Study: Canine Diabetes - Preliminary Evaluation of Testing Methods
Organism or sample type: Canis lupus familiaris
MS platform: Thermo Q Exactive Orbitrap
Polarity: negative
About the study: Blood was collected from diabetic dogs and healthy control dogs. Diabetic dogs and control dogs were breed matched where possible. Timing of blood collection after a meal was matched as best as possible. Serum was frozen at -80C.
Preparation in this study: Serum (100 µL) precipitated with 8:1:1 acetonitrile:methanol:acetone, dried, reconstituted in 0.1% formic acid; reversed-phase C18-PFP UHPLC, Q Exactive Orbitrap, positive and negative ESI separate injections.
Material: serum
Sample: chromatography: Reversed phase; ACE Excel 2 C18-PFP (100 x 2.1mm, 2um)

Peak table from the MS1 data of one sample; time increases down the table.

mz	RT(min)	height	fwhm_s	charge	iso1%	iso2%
217.0176	7.69	7.9e4	9	-	-	-
227.9973	7.69	6.4e4	3	-	-	-
230.9558	7.69	6.2e4	34	-	-	-
247.9909	7.69	5.4e4	3	-	-	-
385.9807	7.69	5.1e4	3	-	-	-
300.0125	7.69	4.6e4	3	-	-	-
215.0825	7.69	4.1e4	3	-	-	-
259.1085	7.70	4.2e5	3	-	-	-
231.9921	7.70	2.5e5	5	1	7	-
127.0402	7.70	1.1e5	4	-	-	-
215.0925	7.70	4.7e4	4	-	-	-
188.9133	7.70	4.0e4	20	-	-	-
138.0561	7.72	2.9e5	3	-	-	-
184.0616	7.72	1.7e5	3	-	-	-
182.0460	7.72	1.5e5	3	-	-	-
290.0705	7.72	4.0e4	3	-	-	-
287.1148	7.72	3.9e4	3	-	-	-
123.0326	7.72	3.9e4	5	-	-	-
183.0542	7.72	3.6e4	3	-	-	-
151.0401	7.73	6.1e4	3	-	-	-
240.9281	7.73	4.7e4	34	-	-	-
172.0980	7.75	4.7e5	4	-	-	-
279.9896	7.75	2.2e5	4	-	-	-
292.0861	7.75	1.8e5	4	-	-	-
269.9611	7.75	6.1e4	4	-	-	-
341.9601	7.75	5.8e4	4	-	-	-
222.0804	7.75	5.7e4	3	-	-	-
347.9772	7.75	4.4e4	4	-	-	-
186.0774	7.75	3.8e4	4	-	-	-
132.0449	7.75	3.5e4	4	-	-	-
146.9611	7.76	2.1e5	140	-	-	-
198.9363	7.78	8.2e4	36	-	-	-
233.1033	7.78	3.6e4	4	-	-	-
270.0077	7.79	8.8e4	4	-	-	-
296.9959	7.79	8.2e4	4	-	-	-
318.0653	7.79	6.9e4	4	-	-	-
235.0257	7.81	3.0e5	4	1	8	-
231.0332	7.81	2.5e5	3	-	-	-
89.0241	7.81	2.4e5	236	-	-	-
154.0510	7.81	8.3e4	3	-	-	-
199.0591	7.81	7.7e4	6	-	-	-
224.9969	7.81	7.4e4	4	-	-	-
79.9565	7.81	7.3e4	6	-	-	-
270.9896	7.81	4.8e4	4	-	-	-
154.8987	7.81	4.2e4	35	-	-	-
303.0133	7.81	4.1e4	3	-	-	-
215.9971	7.81	3.5e4	4	-	-	-
130.0874	7.82	3.3e5	3	-	-	-
202.0721	7.82	3.1e5	4	1	8	-
173.0930	7.82	2.3e5	3	-	-	-
371.0982	7.82	9.1e4	3	-	-	-
156.8955	7.82	3.4e4	33	-	-	-
211.0612	7.83	3.2e5	4	1	11	-
327.0155	7.83	1.7e5	4	-	-	-
229.0176	7.83	1.0e5	4	-	-	-
201.0769	7.83	6.3e4	6	-	-	-
203.0925	7.83	5.5e4	4	-	-	-
181.0497	7.83	5.5e4	4	-	-	-
203.0563	7.83	3.6e4	4	-	-	-
241.1194	7.85	1.1e5	4	-	-	-
234.9740	7.86	1.4e5	3	-	-	-
183.0663	7.88	1.3e5	3	-	-	-
239.1038	7.88	7.1e4	2	-	-	-
231.9543	7.89	1.4e5	4	-	-	-
125.0609	7.89	4.0e4	3	-	-	-
169.0508	7.91	4.7e4	4	-	-	-
246.9919	7.91	3.4e4	4	-	-	-
225.0802	7.92	3.7e5	4	1	10	-
243.1713	7.92	9.4e4	4	-	-	-
119.9471	7.92	8.1e4	34	-	-	-
92.9277	7.92	6.2e4	35	-	-	-
297.0617	7.92	5.9e4	3	-	-	-
173.0458	7.92	4.2e4	4	-	-	-
372.9014	7.92	3.4e4	26	-	-	-
190.0511	7.92	3.4e4	4	-	-	-
178.0510	7.94	4.1e5	4	-	-	-
260.0233	7.94	1.4e5	4	-	-	-
282.9893	7.94	1.2e5	4	-	-	-
275.1036	7.94	8.0e4	4	-	-	-
129.9758	7.94	6.9e4	35	-	-	-
127.0765	7.94	6.8e4	3	-	-	-
197.9632	7.94	5.8e4	33	-	-	-
146.9661	7.94	4.0e4	34	-	-	-
263.1037	7.95	3.9e5	4	-	-	-
170.9444	7.95	6.1e4	35	-	-	-
239.0558	7.95	5.2e4	3	-	-	-
245.0124	7.97	1.7e5	4	-	-	-
230.9967	7.97	1.6e5	4	-	-	-
248.0962	7.97	1.3e5	3	-	-	-
242.9967	7.97	5.4e4	3	-	-	-
136.0405	7.97	4.6e4	3	-	-	-
359.0985	7.97	3.8e4	4	-	-	-
160.8422	7.98	4.2e5	24	1	3	95
303.0810	7.98	2.5e5	3	1	24	-
377.1464	7.98	2.3e5	3	-	-	-
329.0754	7.98	1.4e5	4	-	-	-
162.0232	7.98	1.4e5	3	1	7	-
153.0558	7.98	1.1e5	4	-	-	-
243.9917	7.98	7.1e4	3	-	-	-
143.0713	7.98	6.9e4	4	-	-	-
157.0507	7.98	6.7e4	3	-	-	-
349.0690	7.98	4.5e4	3	-	-	-
116.0176	7.98	4.1e4	4	-	-	-
255.0880	7.98	4.0e4	4	-	-	-
329.0167	7.98	3.9e4	4	-	-	-
227.9973	7.99	1.5e5	4	-	-	-
189.0301	7.99	1.3e5	4	-	-	-
303.0181	7.99	1.1e5	4	-	-	-
178.0180	7.99	1.1e5	4	-	-	-
319.0756	7.99	8.7e4	4	-	-	-
302.0704	7.99	7.4e4	4	-	-	-
267.0462	7.99	7.0e4	4	-	-	-
210.0411	7.99	5.6e4	4	-	-	-
415.1248	7.99	4.0e4	4	-	-	-
85.0653	7.99	3.5e4	4	-	-	-
224.0023	8.01	2.1e5	4	-	-	-
273.0915	8.02	1.4e5	3	-	-	-
164.8362	8.02	1.2e5	24	-	-	-
358.9755	8.02	1.1e5	4	-	-	-
260.1138	8.02	1.0e5	4	-	-	-
181.0506	8.02	1.0e5	3	-	-	-
241.1081	8.02	6.9e4	6	-	-	-
293.0340	8.02	6.7e4	3	-	-	-
170.8710	8.02	6.7e4	25	-	-	-
364.9927	8.02	5.8e4	4	-	-	-
215.0925	8.02	5.1e4	4	-	-	-
130.0874	8.04	9.8e4	2	-	-	-
164.0719	8.04	8.7e4	3	-	-	-
371.0978	8.04	3.8e4	4	-	-	-
240.0854	8.05	2.4e5	3	-	-	-
241.1195	8.05	1.4e5	2	-	-	-
319.0493	8.05	8.0e4	3	-	-	-
308.0763	8.05	7.7e4	3	-	-	-
339.0720	8.05	5.8e4	2	-	-	-
230.0564	8.05	5.3e4	3	-	-	-
250.9787	8.05	4.3e4	3	-	-	-
202.1085	8.05	3.4e4	3	-	-	-
260.0233	8.07	2.0e5	3	-	-	-
304.0861	8.07	1.3e5	3	-	-	-
258.0076	8.07	7.1e4	3	-	-	-
258.9917	8.07	6.4e4	5	-	-	-
217.0178	8.07	5.1e4	4	-	-	-
226.9276	8.07	3.6e4	34	-	-	-
192.9633	8.07	3.5e4	4	-	-	-
230.9968	8.08	2.3e5	4	1	10	12
160.0405	8.08	9.5e4	3	-	-	-
225.0801	8.08	6.1e4	4	-	-	-
141.0558	8.08	4.1e4	3	-	-	-
167.0385	8.09	2.3e5	4	-	-	-
226.0697	8.09	2.1e5	3	-	-	-
345.0404	8.11	2.9e5	3	-	-	-
210.0774	8.11	2.8e5	3	-	-	-
251.0592	8.11	2.6e5	3	-	-	-
351.0571	8.11	2.3e5	3	-	-	-
291.0180	8.11	2.1e5	3	-	-	-
261.0879	8.11	1.8e5	3	-	-	-
143.0714	8.11	1.4e5	4	-	-	-
171.0665	8.11	1.1e5	6	-	-	-
127.0766	8.11	1.0e5	3	-	-	-
240.9846	8.11	1.0e5	5	-	-	-
253.0564	8.11	8.9e4	3	-	-	-
413.0278	8.11	8.1e4	3	-	-	-
135.9711	8.11	7.9e4	48	-	-	-
154.9742	8.11	5.9e4	100	-	-	-
259.0717	8.11	5.4e4	3	-	-	-
270.9898	8.11	5.3e4	5	-	-	-
257.0489	8.11	4.8e4	3	-	-	-
263.0051	8.11	4.3e4	3	-	-	-
382.1145	8.11	3.8e4	4	-	-	-
245.0124	8.12	4.7e5	3	1	10	-
153.0194	8.12	2.2e5	3	-	-	-
200.9862	8.12	7.4e4	5	-	-	-
266.9945	8.12	4.5e4	3	-	-	-
94.9248	8.12	4.1e4	35	-	-	-
440.2516	8.14	9.3e4	3	-	-	-
199.0976	8.14	3.9e4	3	-	-	-
279.0179	8.14	3.6e4	3	-	-	-
135.0451	8.15	1.8e5	4	-	-	-
201.1134	8.15	1.1e5	3	-	-	-
232.9145	8.15	8.3e4	34	-	-	-
316.9473	8.15	3.3e4	24	-	-	-
306.1016	8.17	3.3e5	4	-	-	-
310.9310	8.17	9.0e4	34	-	-	-
166.0226	8.17	7.9e4	11	-	-	-
233.0065	8.17	5.3e4	4	-	-	-
282.9894	8.17	4.1e4	4	-	-	-
185.0278	8.18	2.6e5	4	-	-	-
164.9570	8.18	1.0e5	35	-	-	-
277.0020	8.18	7.0e4	4	-	-	-
190.9819	8.18	4.7e4	4	-	-	-
190.0514	8.18	3.7e4	4	-	-	-
187.0977	8.20	4.2e4	5	-	-	-
152.0356	8.20	3.5e4	3	-	-	-
258.9917	8.21	2.2e5	3	-	-	-
347.9769	8.21	2.0e5	7	-	-	-
296.9071	8.21	1.1e5	3	-	-	-
298.9045	8.21	1.0e5	4	-	-	-
296.9800	8.21	8.7e4	7	-	-	-
242.0132	8.21	5.4e4	4	-	-	-
230.0561	8.22	1.7e5	4	-	-	-
308.0725	8.22	1.3e5	4	-	-	-
457.2082	8.22	9.8e4	4	-	-	-
172.8302	8.22	8.5e4	5	-	-	-
370.0430	8.22	6.2e4	3	-	-	-
158.8468	8.24	4.6e5	4	-	-	-
425.0120	8.24	4.4e5	3	1	20	-
407.0893	8.24	3.9e5	3	-	-	-
269.9609	8.24	3.6e5	5	1	6	37
291.9590	8.24	3.3e5	4	-	-	-
302.0556	8.24	3.2e5	4	-	-	-
444.0431	8.24	3.0e5	4	1	26	-
489.1006	8.24	2.9e5	4	1	19	-
470.0696	8.24	2.5e5	3	1	22	-
132.0448	8.24	2.2e5	5	-	-	-
360.9910	8.24	2.1e5	4	-	-	-
163.8393	8.24	1.9e5	3	-	-	-
208.0750	8.24	1.8e5	4	-	-	-
257.8192	8.24	1.7e5	3	-	-	-
508.1308	8.24	1.6e5	4	-	-	-
187.8606	8.24	1.5e5	4	-	-	-
255.8215	8.24	1.4e5	3	-	-	-
151.0757	8.24	1.4e5	4	-	-	-
79.9537	8.24	1.3e5	4	-	-	-
297.9706	8.24	1.3e5	3	-	-	-
357.9328	8.24	1.2e5	5	-	-	-
80.9644	8.24	1.1e5	4	-	-	-
189.8584	8.24	1.0e5	4	-	-	-
310.9903	8.24	9.9e4	3	-	-	-
508.9645	8.24	8.6e4	4	-	-	-
210.9940	8.24	8.1e4	6	-	-	-
331.9309	8.24	7.6e4	5	-	-	-
210.0716	8.24	6.3e4	3	-	-	-
245.0488	8.24	6.1e4	5	-	-	-
514.9816	8.24	5.4e4	4	-	-	-
174.8286	8.24	5.1e4	5	-	-	-
475.0801	8.24	4.6e4	3	-	-	-
331.9613	8.24	4.3e4	5	-	-	-
230.0253	8.25	3.0e5	5	-	-	-
485.0561	8.25	2.8e5	4	1	21	14
306.1013	8.25	2.3e5	4	-	-	-
180.0300	8.25	1.7e5	3	-	-	-
170.8334	8.25	1.4e5	5	-	-	-
409.9474	8.25	1.4e5	5	-	-	-
145.0869	8.25	1.3e5	4	-	-	-
288.9914	8.25	1.2e5	5	-	-	-
323.9794	8.25	1.1e5	5	-	-	-
168.8360	8.25	9.6e4	5	-	-	-
290.9883	8.25	6.6e4	4	-	-	-
150.0680	8.25	5.6e4	4	-	-	-
296.0228	8.25	5.2e4	5	-	-	-
124.9550	8.25	4.6e4	5	-	-	-
376.9635	8.25	4.3e4	3	-	-	-
81.9523	8.25	4.2e4	5	-	-	-
77.0385	8.25	4.1e4	3	-	-	-
238.8587	8.25	4.0e4	4	-	-	-
348.9802	8.25	3.4e4	5	-	-	-
337.9486	8.25	3.4e4	5	-	-	-
428.9785	8.25	3.4e4	4	-	-	-
158.0823	8.26	2.3e5	4	-	-	-
74.0237	8.26	1.3e5	4	-	-	-
229.1078	8.26	4.3e4	4	-	-	-
322.0244	8.28	2.1e5	3	-	-	-
228.0434	8.28	1.4e5	3	-	-	-
367.0077	8.28	1.1e5	6	-	-	-
316.0110	8.28	6.1e4	3	-	-	-
128.8781	8.28	5.1e4	3	-	-	-
249.0068	8.28	4.4e4	3	-	-	-
84.9903	8.30	3.8e4	28	-	-	-
263.0230	8.32	2.8e5	3	-	-	-
171.0665	8.32	8.5e4	8	-	-	-
190.0510	8.32	7.7e4	3	-	-	-
185.0279	8.32	7.0e4	4	-	-	-
225.0767	8.32	4.7e4	3	-	-	-
151.0401	8.32	4.3e4	3	-	-	-
288.0989	8.33	2.3e5	3	-	-	-
247.1187	8.33	1.4e5	4	-	-	-
325.0897	8.33	1.1e5	3	-	-	-
327.0657	8.33	9.4e4	6	-	-	-
202.1085	8.33	7.8e4	4	-	-	-
242.0130	8.35	2.0e5	4	1	9	-
213.9638	8.35	1.8e5	4	-	-	-
203.0020	8.35	1.7e5	5	-	-	-
309.1013	8.35	5.8e4	4	-	-	-
189.0769	8.35	5.1e4	3	-	-	-
312.9999	8.35	4.4e4	3	-	-	-
456.2009	8.36	3.7e4	8	-	-	-
308.1173	8.38	2.0e5	3	-	-	-
137.0244	8.38	1.8e5	3	-	-	-
304.9139	8.38	1.3e5	103	-	-	-
403.1973	8.38	7.2e4	4	-	-	-
257.1032	8.38	6.4e4	3	-	-	-
159.0665	8.38	5.6e4	5	-	-	-
242.9967	8.38	5.1e4	4	-	-	-
181.0539	8.38	4.0e4	3	-	-	-
226.9277	8.38	3.4e4	14	-	-	-
530.2792	8.39	1.1e5	3	1	31	-
236.0928	8.40	9.6e4	3	-	-	-
153.0194	8.40	5.1e4	4	-	-	-
320.8863	8.40	4.4e4	103	-	-	-
372.9014	8.40	3.8e4	15	-	-	-
254.0129	8.42	1.1e5	4	1	12	-
209.0456	8.42	5.9e4	4	-	-	-
185.0820	8.42	5.4e4	5	-	-	-
176.0717	8.42	4.2e4	3	-	-	-
202.1086	8.43	1.6e5	3	-	-	-
187.0071	8.43	1.6e5	4	-	-	-
207.0775	8.43	1.3e5	3	-	-	-
164.0718	8.43	9.0e4	3	-	-	-
312.0185	8.43	8.7e4	3	-	-	-
217.1080	8.43	8.0e4	4	-	-	-
400.0971	8.43	3.7e4	3	-	-	-
334.0277	8.45	3.9e5	3	-	-	-
84.0449	8.45	3.2e5	3	-	-	-
262.0284	8.45	3.1e5	3	-	-	-
340.0446	8.45	2.3e5	3	-	-	-
258.0383	8.45	1.8e5	3	-	-	-
220.0649	8.45	1.8e5	4	1	11	-
240.0468	8.45	1.2e5	3	-	-	-
264.0251	8.45	1.2e5	3	-	-	-
402.0152	8.45	9.8e4	4	-	-	-
146.0611	8.45	9.3e4	3	-	-	-
187.0975	8.45	6.1e4	8	-	-	-
242.0434	8.45	5.5e4	3	-	-	-
239.9975	8.45	5.4e4	5	-	-	-
215.0925	8.45	4.1e4	6	-	-	-
233.0119	8.45	3.6e4	3	-	-	-
144.0456	8.45	3.4e4	4	-	-	-
353.0602	8.46	2.3e5	3	-	-	-
318.1016	8.46	6.6e4	3	-	-	-
230.9560	8.46	5.4e4	30	-	-	-
252.0331	8.47	1.3e5	4	-	-	-
326.0233	8.47	1.2e5	3	-	-	-
398.0227	8.47	1.2e5	3	-	-	-
79.9566	8.47	6.0e4	5	-	-	-
233.0432	8.49	2.8e5	3	-	-	-
203.0830	8.49	1.1e5	4	-	-	-
353.0420	8.49	4.1e4	4	-	-	-
259.0276	8.49	4.0e4	4	-	-	-
219.1234	8.49	3.7e4	4	-	-	-
361.2233	8.50	1.2e5	6	1	24	-
224.0927	8.50	1.2e5	3	-	-	-
293.0328	8.50	7.8e4	3	-	-	-
168.8362	8.50	4.6e4	7	-	-	-
481.2647	8.50	3.8e4	5	-	-	-
316.0348	8.51	4.7e5	3	1	12	-
309.1013	8.51	4.6e5	4	1	13	-
164.8361	8.51	4.1e5	4	-	-	-
114.0195	8.51	3.9e5	3	-	-	-
322.0518	8.51	3.2e5	3	-	-	-
290.0411	8.51	2.9e5	3	-	-	-
243.0330	8.51	2.7e5	3	1	13	-
384.0226	8.51	1.7e5	3	-	-	-
170.8710	8.51	1.7e5	8	-	-	-
157.0870	8.51	1.6e5	3	-	-	-
257.9342	8.51	1.5e5	3	-	-	-
203.0020	8.51	1.3e5	5	-	-	-
362.0406	8.51	1.0e5	3	-	-	-
292.0379	8.51	9.0e4	3	-	-	-
172.8679	8.51	9.0e4	8	-	-	-
126.8811	8.51	8.0e4	8	-	-	-
71.0131	8.51	8.0e4	3	-	-	-
158.8468	8.51	7.4e4	6	-	-	-
170.8334	8.51	7.3e4	7	-	-	-
172.8303	8.51	6.3e4	6	-	-	-
312.0236	8.51	6.2e4	3	-	-	-
241.9618	8.51	5.2e4	3	-	-	-
245.0489	8.51	5.2e4	4	-	-	-
390.0384	8.51	5.1e4	3	-	-	-
275.1039	8.51	5.0e4	3	-	-	-
128.8782	8.51	4.3e4	8	-	-	-
163.8394	8.51	3.6e4	3	-	-	-
166.8332	8.51	3.4e4	7	-	-	-
161.8425	8.51	3.3e4	5	-	-	-
179.0386	8.53	6.6e4	4	-	-	-
279.9897	8.54	1.6e5	3	-	-	-
530.2794	8.54	9.1e4	3	1	26	-
119.9470	8.54	8.3e4	14	-	-	-
236.0564	8.54	6.4e4	6	1	15	-
146.9662	8.54	4.7e4	16	-	-	-
167.0350	8.54	3.7e4	3	-	-	-
107.0501	8.56	4.4e5	3	1	8	-
195.0638	8.56	3.3e5	3	-	-	-
351.0655	8.56	2.9e5	3	1	17	-
219.0274	8.56	1.7e5	3	-	-	-
257.0344	8.56	9.6e4	3	1	13	-
318.1015	8.56	6.9e4	5	-	-	-
263.0513	8.56	5.9e4	3	-	-	-
365.1372	8.56	3.4e4	3	-	-	-
175.0975	8.57	1.5e5	9	1	8	-
232.0284	8.59	4.0e5	4	-	-	-
186.1134	8.59	5.6e4	3	-	-	-
126.9048	8.59	5.1e4	8	-	-	-
193.0352	8.59	4.6e4	4	-	-	-
169.0508	8.59	3.9e4	4	-	-	-
166.0510	8.60	1.9e5	3	-	-	-
336.0724	8.60	1.0e5	4	-	-	-
283.1185	8.60	9.6e4	4	1	14	-
129.9758	8.60	9.5e4	13	-	-	-
190.0510	8.60	6.9e4	4	-	-	-
242.0129	8.60	6.3e4	4	-	-	-
